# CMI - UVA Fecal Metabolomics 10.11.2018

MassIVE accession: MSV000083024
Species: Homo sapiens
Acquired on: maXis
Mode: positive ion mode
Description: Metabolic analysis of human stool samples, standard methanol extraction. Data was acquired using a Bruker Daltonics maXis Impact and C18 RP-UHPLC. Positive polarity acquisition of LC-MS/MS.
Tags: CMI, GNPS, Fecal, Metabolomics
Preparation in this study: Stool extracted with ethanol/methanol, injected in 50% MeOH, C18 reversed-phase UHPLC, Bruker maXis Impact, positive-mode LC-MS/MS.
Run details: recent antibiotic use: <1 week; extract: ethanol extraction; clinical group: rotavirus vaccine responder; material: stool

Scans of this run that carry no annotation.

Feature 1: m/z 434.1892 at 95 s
434.1899 [100.0], 127.0859 [9.5], 240.1717 [6.9], 169.0980 [6.8], 234.0827 [6.5], 105.0716 [6.4], 198.1618 [6.2], 230.1366 [6.1], 417.1729 [5.7], 257.1967 [5.1]
159.0561 [4.9], 392.1579 [4.7], 182.9991 [4.4], 289.1035 [4.4]

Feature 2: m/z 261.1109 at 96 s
261.1146 [100.0], 113.0363 [30.3], 131.0023 [25.4], 243.1440 [20.5], 209.1542 [14.4], 225.1158 [14.1], 76.9295 [13.1], 192.1252 [13.1], 221.0449 [12.8], 173.1337 [12.5]
162.9647 [11.9], 114.9868 [11.6], 238.0443 [11.6], 243.0597 [11.6]

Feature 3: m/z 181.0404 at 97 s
159.9694 [100.0], 141.9587 [73.6], 97.9680 [67.6], 113.9638 [38.4], 100.9951 [36.6], 120.0234 [27.8], 147.0694 [26.9], 108.0366 [20.4], 94.0253 [19.0], 165.1308 [19.0]
122.0561 [18.5], 177.9880 [18.5], 148.9779 [18.1], 164.9957 [17.6]

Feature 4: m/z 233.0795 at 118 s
233.0821 [100.0], 84.9602 [32.0], 162.0023 [18.1], 181.0412 [13.9], 162.9640 [12.8], 208.9802 [12.4], 163.0331 [10.9], 75.0087 [10.7], 204.0515 [10.7], 102.9746 [10.4]
231.1344 [10.2], 130.1083 [10.0], 188.9886 [10.0], 190.1016 [9.8]

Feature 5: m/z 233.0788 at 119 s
233.0806 [100.0], 125.9855 [24.0], 84.9598 [21.4], 162.9715 [12.1], 143.9978 [10.9], 143.0146 [8.6], 174.9847 [7.7], 174.0592 [7.6], 181.0399 [7.0], 98.9767 [6.3]
146.9971 [6.1], 206.0309 [5.3], 113.1103 [5.1], 83.0514 [5.0]

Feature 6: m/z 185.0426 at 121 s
84.9594 [100.0], 115.9642 [25.6], 144.0025 [23.2], 117.9826 [21.6], 163.9703 [18.4], 138.0650 [16.4], 145.9565 [16.0], 120.9627 [15.6], 125.9814 [15.6], 110.9755 [15.2]
83.0752 [14.8], 137.0395 [14.8], 131.9716 [13.6], 112.9516 [13.2]

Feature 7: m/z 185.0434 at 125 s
84.9602 [100.0], 143.9967 [44.0], 181.0372 [15.3], 97.9694 [12.2], 95.0822 [10.6], 106.9620 [10.2], 160.9682 [10.2], 142.9600 [10.0], 176.0266 [9.1], 138.0978 [8.4]
113.9622 [8.2], 153.0478 [8.0], 158.9514 [7.7], 76.0066 [7.5]

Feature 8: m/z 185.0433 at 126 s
84.9599 [100.0], 125.9839 [20.5], 148.0838 [11.7], 160.9496 [11.7], 123.0784 [11.4], 170.0546 [11.1], 82.0739 [10.8], 83.0225 [10.5], 141.9606 [10.5], 149.0977 [10.5]
135.9913 [10.2], 86.0957 [9.9], 133.1055 [9.9], 158.0107 [9.9]

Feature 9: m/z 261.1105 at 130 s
261.1100 [100.0], 86.0974 [33.3], 176.9802 [27.1], 132.0276 [23.5], 131.0013 [16.1], 236.9997 [16.1], 224.1642 [14.5], 97.9685 [13.0], 171.1151 [13.0], 132.0765 [12.7]
214.1507 [12.3], 131.1174 [12.0], 203.1460 [11.7], 139.0780 [11.4]

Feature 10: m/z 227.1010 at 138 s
105.0323 [100.0], 149.0613 [97.6], 168.0398 [12.4], 215.0708 [11.9], 84.0434 [11.7], 123.0438 [10.9], 200.0311 [10.2], 141.1865 [9.8], 159.9992 [9.5], 209.0997 [9.5]
127.0495 [9.0], 84.9451 [8.8], 161.0103 [8.6], 94.0641 [8.3]

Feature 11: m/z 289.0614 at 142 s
126.0116 [100.0], 289.0616 [13.6], 88.0380 [11.8], 128.0059 [7.4], 127.0127 [7.0], 271.0527 [6.5], 86.0952 [6.4], 99.0039 [5.6], 134.1017 [4.7], 210.9283 [4.0]
280.0249 [4.0], 172.1167 [3.6], 187.1118 [3.6], 239.0363 [3.6]

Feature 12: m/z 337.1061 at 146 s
337.1059 [100.0], 251.1758 [64.3], 188.0696 [43.1], 154.1251 [35.1], 146.0570 [29.2], 335.2218 [27.3], 156.1396 [21.2], 317.2092 [20.3], 144.0819 [17.8], 205.0989 [17.5]
252.1823 [14.1], 118.0640 [12.0], 84.0823 [11.5], 150.0898 [11.2]

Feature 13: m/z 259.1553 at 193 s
99.0824 [100.0], 131.0861 [98.4], 227.1630 [95.2], 189.1161 [93.5], 242.1705 [85.5], 125.0995 [83.9], 127.0771 [83.9], 204.1345 [80.6], 84.0793 [79.1], 250.1405 [77.4]
97.0648 [74.2], 237.1803 [74.2], 149.1318 [72.6], 156.8169 [71.0]

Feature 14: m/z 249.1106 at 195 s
249.1081 [100.0], 154.1238 [18.6], 232.1832 [10.1], 204.1764 [9.1], 189.0975 [8.6], 203.0828 [8.2], 105.0729 [8.1], 225.1870 [8.1], 173.0697 [7.5], 149.1237 [7.1]
172.0752 [7.1], 144.0812 [6.9], 148.0309 [6.9], 202.1634 [6.9]

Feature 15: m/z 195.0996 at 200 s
195.0987 [100.0], 135.1181 [18.6], 85.0278 [18.1], 162.1155 [18.1], 139.1110 [17.0], 151.1120 [14.7], 113.0358 [14.1], 111.0812 [13.6], 132.0512 [13.4], 121.0670 [12.6]
157.0735 [12.6], 150.0738 [12.0], 79.0544 [11.8], 131.0826 [11.5]

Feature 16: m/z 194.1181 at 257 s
194.1195 [100.0], 151.0640 [17.9], 166.0841 [16.8], 134.0670 [10.0], 108.0533 [7.6], 178.0848 [7.6], 151.1161 [7.3], 122.1023 [6.1], 136.1066 [5.8], 137.0267 [5.8]
153.1209 [5.5], 189.0470 [5.3], 124.9921 [5.1], 132.0683 [4.8]

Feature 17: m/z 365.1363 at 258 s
365.1370 [100.0], 363.2143 [14.8], 81.0715 [11.8], 135.0224 [11.3], 83.0853 [10.0], 348.2601 [9.7], 165.0885 [9.5], 363.1850 [9.1], 97.0636 [8.3], 345.2728 [7.8]
303.1013 [7.1], 263.0863 [6.9], 200.1095 [6.6], 289.2541 [6.6]

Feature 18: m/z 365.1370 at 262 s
365.1393 [100.0], 363.3157 [11.5], 236.0931 [9.2], 121.0871 [9.0], 211.0958 [8.1], 121.0637 [7.0], 209.1005 [6.8], 90.0527 [6.4], 282.0723 [6.4], 99.0811 [6.3]
120.9987 [6.3], 135.0845 [6.0], 151.0370 [6.0], 201.1666 [6.0]

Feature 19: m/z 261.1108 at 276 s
261.1107 [100.0], 141.1300 [10.6], 189.1655 [7.9], 146.0402 [7.7], 99.9492 [7.6], 85.0283 [7.2], 95.0823 [6.7], 107.0572 [6.7], 135.1147 [6.7], 210.0367 [6.7]
109.1023 [6.5], 159.1112 [6.5], 202.1426 [6.3], 245.1874 [6.2]

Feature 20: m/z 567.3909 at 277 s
180.1021 [100.0], 303.1720 [48.4], 277.2289 [44.8], 442.3074 [30.2], 124.0754 [13.2], 304.1796 [10.3], 443.3087 [7.7], 181.1012 [7.4], 278.2236 [6.9], 277.1962 [6.6]
162.0918 [6.5], 565.3884 [6.5], 301.1588 [6.3], 279.2350 [5.9]

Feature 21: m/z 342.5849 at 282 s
105.0332 [100.0], 149.0597 [53.6], 283.0274 [31.4], 285.0263 [7.1], 106.0366 [7.0], 163.0762 [6.6], 212.9840 [6.1], 81.0328 [6.0], 239.0002 [5.9], 265.0165 [5.9]
284.0270 [5.3], 77.0385 [5.0], 150.0648 [3.9], 208.9593 [2.8]

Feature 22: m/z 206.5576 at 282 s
105.0332 [100.0], 179.0019 [23.2], 197.0114 [21.1], 160.9897 [14.4], 77.0392 [11.3], 150.1299 [9.1], 195.0540 [7.8], 106.0372 [7.7], 132.9742 [6.2], 177.9632 [5.6]
99.0473 [5.3], 187.1513 [5.2], 81.0326 [4.9], 85.0652 [4.8]

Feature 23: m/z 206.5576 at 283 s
105.0331 [100.0], 197.0139 [30.6], 179.0029 [23.9], 160.9975 [15.0], 161.9945 [5.4], 199.0050 [5.0], 137.0139 [4.8], 117.0030 [4.6], 182.9957 [4.5], 188.0893 [4.5]
83.0845 [4.4], 181.0054 [4.2], 111.1037 [4.1], 149.9877 [4.1]

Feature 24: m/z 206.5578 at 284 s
105.0329 [100.0], 197.0138 [20.9], 165.9921 [13.1], 77.0368 [12.7], 178.9998 [10.7], 141.0778 [8.2], 131.0577 [8.1], 106.0379 [7.9], 179.0414 [7.9], 147.9752 [7.8]
95.0482 [7.4], 150.9887 [6.3], 199.0679 [6.3], 78.0450 [5.9]

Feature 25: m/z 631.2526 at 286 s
337.1057 [100.0], 317.1383 [68.0], 338.1067 [18.6], 149.0589 [18.1], 318.1394 [14.4], 338.1965 [3.6], 352.1924 [3.6], 131.0850 [3.3], 319.2267 [3.3], 172.0733 [3.2]
319.1351 [3.2], 160.9927 [3.1], 481.2972 [2.5], 319.1894 [2.4]

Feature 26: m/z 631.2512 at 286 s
337.1055 [100.0], 317.1382 [91.1], 149.0614 [12.6], 338.1102 [10.9], 318.1447 [10.7], 629.3397 [5.1], 365.1515 [4.5], 313.1630 [4.0], 227.1284 [3.9], 382.1563 [3.9]
179.1821 [3.6], 299.1304 [3.6], 315.2017 [3.5], 133.1007 [3.4]

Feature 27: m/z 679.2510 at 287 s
365.1375 [100.0], 337.1056 [77.7], 366.1413 [15.0], 338.1044 [11.9], 365.2321 [7.8], 363.2134 [7.6], 619.2182 [7.5], 367.1365 [7.4], 79.0529 [7.2], 655.2078 [6.9]
197.0877 [6.2], 121.0702 [6.1], 543.2289 [5.6], 227.1276 [5.5]

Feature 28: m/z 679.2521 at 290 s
365.1370 [100.0], 337.1057 [49.6], 338.1129 [10.7], 149.0642 [9.8], 619.2139 [9.5], 677.4020 [9.2], 366.1459 [8.5], 355.2123 [7.3], 97.0974 [6.5], 326.2174 [6.5]
172.1181 [6.4], 161.1324 [6.3], 245.2247 [6.0], 273.1309 [5.9]

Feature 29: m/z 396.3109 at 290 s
396.3061 [100.0], 85.0283 [29.5], 394.3512 [28.3], 337.1067 [28.0], 95.0864 [26.8], 81.0695 [26.0], 135.1192 [25.3], 149.0578 [25.3], 355.2205 [25.3], 307.2462 [24.5]
131.0766 [21.5], 394.2570 [21.5], 251.2130 [19.9], 131.0019 [19.2]

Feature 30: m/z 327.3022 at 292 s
145.1347 [100.0], 327.3039 [51.1], 86.0960 [43.2], 128.1080 [21.0], 146.1346 [5.8], 97.0612 [4.5], 285.3026 [4.2], 285.2834 [4.0], 268.2663 [3.9], 149.0582 [3.8]
137.1347 [3.7], 145.1071 [3.3], 219.2212 [3.1], 189.1265 [2.8]

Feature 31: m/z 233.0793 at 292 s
233.0805 [100.0], 210.1412 [12.8], 215.1126 [12.2], 193.1041 [11.9], 98.9522 [10.8], 105.0450 [10.8], 146.9980 [10.0], 211.9932 [10.0], 114.0735 [9.7], 178.9886 [9.2]
168.9649 [8.9], 186.0931 [6.4], 197.0093 [6.1], 100.9388 [5.6]

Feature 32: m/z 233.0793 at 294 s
105.0306 [100.0], 157.0864 [66.2], 220.1254 [62.0], 105.0028 [53.5], 109.0257 [46.5], 223.1387 [46.5], 231.1316 [46.5], 181.0501 [42.3], 229.0730 [38.0], 106.0361 [36.6]
149.9413 [33.8], 102.9734 [29.6], 207.0495 [28.2], 202.9848 [25.4]

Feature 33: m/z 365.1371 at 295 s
365.1357 [100.0], 358.2037 [9.6], 363.1737 [8.2], 135.1183 [7.7], 107.0870 [7.2], 231.1391 [6.9], 351.2921 [6.9], 115.0515 [6.3], 345.2123 [6.3], 200.1545 [6.2]
305.2143 [6.2], 249.1492 [5.9], 145.1443 [5.8], 180.1766 [5.8]

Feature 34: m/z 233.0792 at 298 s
233.0803 [100.0], 102.0269 [13.0], 109.1045 [9.4], 140.0170 [7.9], 151.0763 [7.9], 179.0063 [7.9], 101.0225 [6.0], 160.9912 [5.8], 131.0523 [5.2], 141.0275 [5.1]
149.0105 [4.9], 105.0291 [4.8], 119.0824 [4.8], 217.8490 [4.2]

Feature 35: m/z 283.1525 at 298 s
283.1548 [100.0], 81.0712 [21.7], 125.1596 [16.5], 262.1455 [16.5], 202.1008 [14.3], 150.1150 [12.7], 121.0255 [12.4], 113.0210 [12.1], 281.1368 [12.1], 82.0762 [11.8]
133.1036 [11.8], 225.0374 [11.8], 79.0531 [11.2], 240.2326 [11.2]

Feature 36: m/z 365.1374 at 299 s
365.1365 [100.0], 363.2516 [9.4], 135.0794 [6.3], 105.0697 [6.2], 107.0844 [6.2], 297.0221 [5.4], 209.1133 [5.3], 179.1097 [4.7], 194.1282 [4.6], 135.1246 [4.5]
188.0120 [4.5], 340.1988 [4.5], 83.0768 [4.3], 121.0578 [4.3]

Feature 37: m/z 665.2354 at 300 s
351.1211 [100.0], 337.1060 [59.5], 352.1225 [22.2], 338.1110 [10.4], 221.1382 [3.1], 89.0598 [2.9], 339.1132 [2.8], 351.2182 [2.8], 351.0651 [2.7], 353.1287 [2.5]
121.0997 [2.2], 179.0052 [2.1], 663.3011 [2.1], 321.8771 [2.0]

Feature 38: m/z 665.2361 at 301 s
351.1205 [100.0], 337.1058 [87.8], 352.1251 [20.6], 338.1088 [16.1], 89.0581 [6.4], 133.0848 [4.1], 339.1126 [3.6], 102.0650 [2.2]

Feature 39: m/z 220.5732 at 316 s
105.0343 [100.0], 215.0246 [52.2], 179.0005 [36.9], 197.0142 [26.5], 147.9823 [21.2], 160.9885 [16.8], 95.0508 [16.5], 211.9804 [15.9], 179.1041 [14.5], 200.9855 [13.0]
203.1807 [13.0], 126.0439 [12.4], 91.0549 [11.5], 191.0211 [11.2]

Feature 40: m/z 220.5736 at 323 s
105.0326 [100.0], 160.9910 [39.8], 179.0016 [28.7], 77.0397 [23.4], 215.0262 [23.0], 197.0138 [14.7], 209.0693 [13.0], 209.1256 [9.6], 81.0324 [9.3], 194.9770 [7.7]
163.0746 [7.0], 212.9856 [6.5], 137.9757 [6.4], 128.9877 [5.3]

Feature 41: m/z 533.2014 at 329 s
362.1285 [100.0], 105.0333 [36.5], 163.0757 [26.6], 301.1109 [20.4], 503.1380 [12.3], 363.1313 [9.3], 179.0023 [8.8], 197.0132 [7.1], 160.9911 [6.9], 399.1120 [5.8]
521.1516 [5.1], 215.0223 [4.5], 504.1430 [3.2], 149.0597 [3.0]

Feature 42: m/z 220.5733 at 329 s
105.0339 [100.0], 163.0771 [27.6], 197.0131 [23.5], 179.0036 [17.7], 215.0228 [13.9], 209.0612 [6.6], 77.0370 [5.7], 81.0696 [5.6], 106.0368 [5.2], 180.0048 [5.0]
87.9959 [4.7], 99.0785 [4.5], 160.9947 [4.5], 115.0094 [4.3]

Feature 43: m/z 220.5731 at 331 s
105.0333 [100.0], 179.0002 [42.1], 160.9904 [22.7], 165.0468 [18.6], 215.0219 [18.6], 100.9320 [17.4], 150.0945 [17.4], 217.0706 [16.1], 206.9641 [15.3], 98.1035 [12.8]
202.0559 [12.0], 96.0527 [11.2], 210.0056 [11.2], 214.9799 [11.2]

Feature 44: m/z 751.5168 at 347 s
751.5173 [100.0], 749.4955 [6.5], 89.0596 [5.1], 177.1116 [5.0], 133.0853 [4.0], 221.1380 [2.7], 747.5666 [2.4], 305.2465 [1.9], 87.0467 [1.6], 748.5710 [1.5]
315.7321 [0.9], 331.1716 [0.8], 199.1017 [0.8], 687.3873 [0.8]

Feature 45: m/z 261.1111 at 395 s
261.1095 [100.0], 109.0983 [12.1], 121.0997 [8.9], 107.0893 [8.1], 97.1008 [7.0], 104.9471 [6.8], 144.9788 [6.8], 95.0509 [6.6], 147.1187 [6.2], 175.0020 [5.8]
167.1435 [4.2], 256.8893 [3.8]

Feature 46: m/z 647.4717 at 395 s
647.4675 [100.0], 337.1051 [47.5], 335.2584 [5.7], 631.4351 [5.1], 338.1133 [4.8], 335.2875 [4.4], 337.0724 [4.4], 363.2505 [4.4], 277.1407 [4.0], 312.1281 [3.9]
367.2621 [3.9], 645.4716 [3.9], 149.0625 [3.8], 427.1748 [3.8]

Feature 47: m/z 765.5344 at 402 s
765.5347 [100.0], 449.3067 [8.9], 763.5220 [7.9], 177.1080 [6.0], 762.5759 [5.3], 162.1141 [5.1], 307.2624 [4.4], 315.1376 [4.4], 299.1382 [4.3], 191.9987 [4.2]
120.0123 [4.1], 254.8712 [4.0], 397.3997 [3.7], 251.0552 [3.7]

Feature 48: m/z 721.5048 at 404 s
721.5089 [100.0], 365.1445 [7.4], 307.2585 [6.8], 377.2732 [6.3], 135.0821 [6.1], 520.3627 [5.0], 719.3652 [5.0], 462.4306 [4.9], 719.4116 [4.8], 401.2287 [4.7]
463.1617 [4.7], 125.0441 [4.6], 425.3894 [4.4], 518.7665 [4.4]

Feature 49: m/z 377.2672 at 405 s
377.2698 [100.0], 213.0427 [11.3], 333.3073 [11.1], 105.0320 [10.1], 337.1199 [9.9], 89.0573 [9.7], 135.1173 [7.9], 343.1936 [7.9], 251.0920 [7.7], 118.0887 [7.5]
145.0730 [7.3], 118.0698 [6.9], 238.1292 [6.9], 193.1675 [6.7]

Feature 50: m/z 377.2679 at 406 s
377.2669 [100.0], 303.2327 [26.0], 149.0556 [17.1], 177.0927 [11.6], 259.1747 [9.4], 309.1460 [9.1], 375.2729 [8.4], 169.0972 [8.2], 120.0715 [8.0], 365.0999 [8.0]
177.1103 [7.8], 263.0486 [7.5], 333.3030 [7.5], 105.0353 [7.1]

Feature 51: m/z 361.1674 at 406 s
140.9855 [100.0], 130.9979 [67.2], 163.0755 [53.0], 263.0610 [50.6], 150.9835 [46.1], 211.0263 [44.5], 223.0247 [44.1], 105.0319 [41.3], 361.1690 [39.7], 229.0391 [37.3]
191.0396 [33.2], 189.0072 [32.0], 168.9980 [31.6], 174.9915 [31.6]

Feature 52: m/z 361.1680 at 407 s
163.0769 [100.0], 105.0325 [80.3], 229.0420 [75.0], 361.1667 [64.9], 140.9848 [59.2], 191.0181 [45.2], 199.0261 [45.2], 203.0187 [45.2], 177.0187 [43.0], 130.9977 [39.5]
187.0083 [38.6], 225.0473 [38.2], 230.0343 [36.4], 189.0070 [35.5]

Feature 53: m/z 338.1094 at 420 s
338.1100 [100.0], 189.0034 [17.8], 128.9822 [10.7], 218.8629 [10.7], 187.0302 [10.1], 223.1303 [9.7], 201.0098 [9.5], 254.8355 [9.3], 147.9696 [9.1], 186.9868 [9.1]
81.0689 [8.7], 140.9958 [8.5], 153.9888 [8.5], 333.8568 [8.5]

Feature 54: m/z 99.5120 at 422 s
97.0090 [100.0], 88.0044 [37.0], 98.0062 [25.9], 78.9970 [14.5], 89.0010 [11.7]

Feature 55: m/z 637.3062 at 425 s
637.3074 [100.0], 581.2466 [87.2], 337.0223 [39.6], 582.2543 [26.4], 525.1788 [22.8], 147.1165 [21.8], 393.0834 [14.2], 83.0486 [8.3], 239.0502 [5.4], 151.0153 [4.8]
583.2399 [4.7], 132.0927 [4.6], 189.1663 [4.5], 271.1147 [4.4]

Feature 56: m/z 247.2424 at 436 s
247.2439 [100.0], 93.0687 [42.2], 124.0855 [30.7], 135.1212 [29.2], 121.1022 [28.3], 81.0685 [23.0], 149.1366 [19.9], 198.1258 [14.9], 164.1499 [13.7], 212.1401 [13.7]
228.1138 [13.7], 202.1384 [13.0], 163.1457 [12.1], 151.1474 [11.8]

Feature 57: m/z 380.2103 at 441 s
357.1976 [100.0], 339.1840 [94.3], 185.0120 [64.2], 203.0232 [50.1], 189.0072 [49.9], 245.2282 [37.8], 174.9919 [30.6], 153.0219 [28.6], 170.9964 [28.1], 241.0776 [26.9]
337.1687 [24.7], 159.0087 [24.4], 181.0500 [24.4], 171.0352 [22.7]

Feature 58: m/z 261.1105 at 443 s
261.1123 [100.0], 229.0476 [10.8], 237.8897 [7.7], 119.9591 [7.3], 236.8981 [7.3], 102.9451 [5.9], 97.1026 [5.1], 228.9008 [5.1], 240.8737 [5.1], 109.1012 [4.9]
222.0141 [4.7], 245.2325 [4.7], 251.9109 [4.7], 192.8688 [4.5]

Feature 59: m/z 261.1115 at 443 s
261.1114 [100.0], 212.0548 [10.9], 233.8749 [10.1], 126.9669 [9.6], 115.9650 [9.3], 96.0730 [9.0], 101.0577 [8.8], 142.0647 [8.2], 217.0368 [8.0], 222.9305 [8.0]
109.1003 [7.7], 220.1797 [7.4], 192.8641 [6.4], 215.0284 [6.1]

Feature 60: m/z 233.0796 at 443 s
233.0809 [100.0], 190.1210 [15.3], 143.9914 [14.2], 91.0560 [13.5], 128.9651 [13.1], 227.0618 [11.7], 121.0961 [4.7]

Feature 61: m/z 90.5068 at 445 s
88.0039 [100.0], 79.0002 [19.6], 89.0014 [18.2], 83.9987 [15.3]

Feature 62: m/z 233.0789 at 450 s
209.0318 [100.0], 132.9931 [89.5], 231.1378 [86.9]

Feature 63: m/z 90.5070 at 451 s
88.0032 [100.0], 89.0024 [70.2], 83.9951 [17.3]

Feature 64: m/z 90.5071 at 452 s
88.0051 [100.0]

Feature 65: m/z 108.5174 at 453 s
97.0114 [100.0], 106.0144 [83.6], 88.0055 [83.1], 107.0114 [49.7], 98.9966 [20.3], 98.9496 [6.8]

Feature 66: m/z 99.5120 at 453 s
88.0032 [100.0], 97.0089 [91.7], 78.9983 [34.9], 98.0022 [24.0], 84.9928 [12.5], 89.0033 [9.9], 79.9958 [8.8], 83.9962 [8.5], 80.0106 [6.7]

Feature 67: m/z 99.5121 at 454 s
97.0095 [100.0], 88.0047 [51.9], 93.0032 [6.9], 98.0055 [6.0], 87.0072 [5.3], 78.9987 [5.2], 89.0019 [4.4], 93.0554 [4.4], 84.9472 [4.3], 91.9892 [4.0]

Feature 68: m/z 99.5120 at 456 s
97.0096 [100.0], 88.0028 [96.3], 98.0068 [29.9], 78.9982 [21.3], 89.0016 [11.0], 84.9454 [10.5], 79.9979 [10.0], 97.9509 [5.0]

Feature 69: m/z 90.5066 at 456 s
78.9976 [100.0], 88.0042 [94.7], 88.5041 [86.9], 83.9362 [42.1]

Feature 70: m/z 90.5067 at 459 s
88.0031 [100.0], 78.9964 [53.2], 88.9996 [30.2], 85.5198 [25.9]

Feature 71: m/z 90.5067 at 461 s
88.0064 [100.0], 79.0586 [21.7], 77.4512 [21.3], 79.4944 [19.3]

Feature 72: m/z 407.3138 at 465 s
407.3180 [100.0], 81.0679 [8.5], 128.0241 [8.5], 153.9955 [8.5], 95.0825 [7.7], 180.1080 [7.5], 371.2207 [7.5], 85.0584 [7.3], 150.0632 [7.3], 177.1241 [7.3]
112.1141 [6.8], 309.2440 [6.8], 83.0862 [6.6], 159.1166 [6.6]

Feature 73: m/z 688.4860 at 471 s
505.3353 [100.0], 157.1023 [85.1], 117.0895 [77.6], 389.2536 [50.0], 679.4650 [36.9], 175.1356 [35.1], 621.4228 [35.1], 447.2911 [30.6], 563.3767 [29.5], 215.1413 [28.4]
349.2566 [26.1], 516.8605 [26.1], 643.5940 [26.1], 158.1229 [25.4]

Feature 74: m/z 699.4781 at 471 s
699.4768 [100.0], 697.4181 [39.9], 385.1940 [10.3], 184.0714 [7.6], 389.2585 [6.4], 233.1810 [6.0], 281.1834 [5.9], 563.3817 [5.9], 99.0479 [5.6], 109.0659 [5.4]
223.0706 [5.3], 117.0688 [5.1], 381.1493 [5.1], 447.2835 [5.1]

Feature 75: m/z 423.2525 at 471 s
395.2335 [100.0], 174.9938 [55.1], 359.2109 [53.4], 377.2238 [39.7], 185.0081 [34.0], 184.9856 [33.2], 157.0231 [29.7], 341.2016 [28.3], 198.9985 [27.4], 172.9921 [26.3]
156.9776 [26.0], 142.9979 [24.9], 153.0259 [24.9], 396.2311 [22.9]

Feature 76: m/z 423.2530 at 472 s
174.9913 [100.0], 395.2283 [97.3], 237.0542 [51.4], 377.2202 [47.8], 378.2216 [46.9], 95.0838 [41.0], 189.0073 [39.2], 121.0986 [36.5], 155.0142 [32.4], 185.0053 [32.0]
116.9876 [30.6], 170.9973 [30.2], 175.1469 [30.2], 199.0034 [28.4]

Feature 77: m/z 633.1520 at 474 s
633.1534 [100.0], 414.2957 [13.3], 287.0150 [12.7], 225.0471 [12.5], 373.0966 [12.4], 108.0854 [12.2], 224.0736 [11.7], 265.0284 [11.7], 301.0587 [11.5], 274.0909 [10.8]
285.0108 [10.4], 303.0571 [10.2], 629.4487 [10.2], 149.0425 [9.7]

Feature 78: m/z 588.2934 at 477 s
301.1553 [100.0], 299.1405 [45.4], 288.1473 [25.5], 302.1588 [12.7], 588.2930 [12.3], 300.1430 [11.8], 586.2857 [10.1], 273.1261 [9.0], 229.1335 [8.1], 273.1642 [7.9]
211.0885 [7.5], 227.1182 [6.5], 214.1436 [5.0], 241.1360 [5.0]

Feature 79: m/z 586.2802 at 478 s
301.1555 [100.0], 299.1378 [88.0], 286.1316 [15.1], 273.1634 [11.9], 300.1426 [11.6], 302.1563 [10.6], 239.1196 [10.4], 212.1320 [10.1], 214.1442 [10.0], 194.0960 [9.8]
213.1378 [9.5], 196.0987 [9.1], 584.2745 [9.1], 586.2740 [9.0]

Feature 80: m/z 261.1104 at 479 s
261.1109 [100.0], 125.0661 [20.2], 194.0121 [15.1], 86.0924 [14.3], 95.0846 [13.5], 133.0987 [13.5], 230.8925 [13.5], 85.9261 [12.7], 145.1021 [12.3], 203.8694 [12.3]
192.8733 [11.1], 219.0089 [11.1], 76.9329 [10.7], 170.9960 [10.7]

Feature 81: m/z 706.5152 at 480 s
137.1063 [100.0], 108.0842 [89.5], 175.1351 [42.2], 79.0632 [33.6], 115.0746 [29.7], 101.0959 [26.2], 166.1346 [23.5], 309.2290 [23.5], 99.0809 [21.7], 117.0925 [21.7]
365.1427 [20.8], 87.0428 [18.5], 80.9477 [18.0], 702.9576 [17.1]

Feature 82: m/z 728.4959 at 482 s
728.4988 [100.0], 117.0899 [18.5], 115.0760 [11.8], 81.0305 [7.7], 137.1042 [6.1], 108.0842 [5.7], 505.3293 [5.6], 186.1242 [4.9], 157.1073 [4.8], 429.2802 [4.3]
175.1350 [4.2], 99.0815 [4.1], 724.9736 [4.0], 389.2518 [4.0]

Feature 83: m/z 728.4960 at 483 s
728.4960 [100.0], 117.0901 [10.6], 81.0300 [8.0], 175.1369 [6.6], 186.1239 [6.2], 505.3380 [5.7], 115.0738 [4.9], 108.0824 [4.8], 99.0817 [4.5], 101.0936 [4.5]
215.1468 [4.4], 195.1496 [4.3], 137.1073 [4.0], 447.2912 [3.6]

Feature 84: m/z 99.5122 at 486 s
97.0098 [100.0], 88.0032 [54.7], 98.0071 [41.0], 89.0021 [23.4], 78.9986 [20.5], 93.0028 [8.0]

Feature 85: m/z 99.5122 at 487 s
97.0095 [100.0], 98.0033 [27.4], 88.0045 [23.8], 89.0011 [15.8], 78.9995 [6.9], 83.9363 [6.3], 83.0805 [5.9], 97.9577 [5.1], 97.0645 [5.0], 87.9429 [3.8]
88.1145 [3.6]

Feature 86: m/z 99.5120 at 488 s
97.0090 [100.0], 88.0039 [50.9], 98.0057 [26.2], 87.9284 [10.5], 78.9985 [7.5], 83.9953 [7.1], 92.9494 [5.7]

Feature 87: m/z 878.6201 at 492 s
264.2708 [100.0], 536.5026 [48.7], 252.2693 [24.8], 860.6144 [22.0], 537.5070 [18.5], 282.2808 [14.5], 265.2737 [13.3], 518.4882 [8.4], 266.2743 [6.8], 95.0875 [6.7]
861.6202 [5.8], 519.4895 [5.5], 507.4930 [4.8], 520.4968 [4.5]

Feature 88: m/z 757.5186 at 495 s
757.5184 [100.0], 563.3766 [3.5], 215.1477 [3.3], 117.0941 [3.1], 197.1179 [2.6], 448.2888 [2.6], 189.0069 [2.3], 429.2799 [2.2], 679.4686 [2.2], 365.1396 [2.1]
115.0766 [2.1], 186.1205 [1.8], 389.2606 [1.8], 737.5294 [1.8]

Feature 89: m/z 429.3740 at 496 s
429.3762 [100.0], 109.1028 [10.2], 81.0704 [8.9], 107.0842 [8.5], 412.3563 [6.8], 95.0854 [6.6], 143.0847 [6.2], 83.0851 [5.3], 117.0719 [4.9], 147.1210 [4.6]
393.3475 [4.4], 411.3666 [4.3], 185.1330 [4.2], 91.0556 [4.0]

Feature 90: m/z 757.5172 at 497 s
757.5193 [100.0], 621.4119 [3.0], 117.0928 [2.4], 447.2943 [2.1], 206.1389 [1.9], 81.0317 [1.8], 273.1917 [1.7], 563.3741 [1.6], 331.2043 [1.6], 136.0505 [1.5]
409.1254 [1.5], 619.3995 [1.5], 101.0947 [1.5], 505.3345 [1.4]

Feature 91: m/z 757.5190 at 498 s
757.5182 [100.0], 447.2912 [3.8], 737.5030 [2.2], 186.1202 [2.1], 503.3137 [2.0], 679.4596 [2.0], 267.1783 [1.9], 409.2729 [1.5], 233.1722 [1.4], 389.2411 [1.4]
115.0780 [1.3], 299.0787 [1.3], 186.0710 [1.2], 365.1287 [1.2]
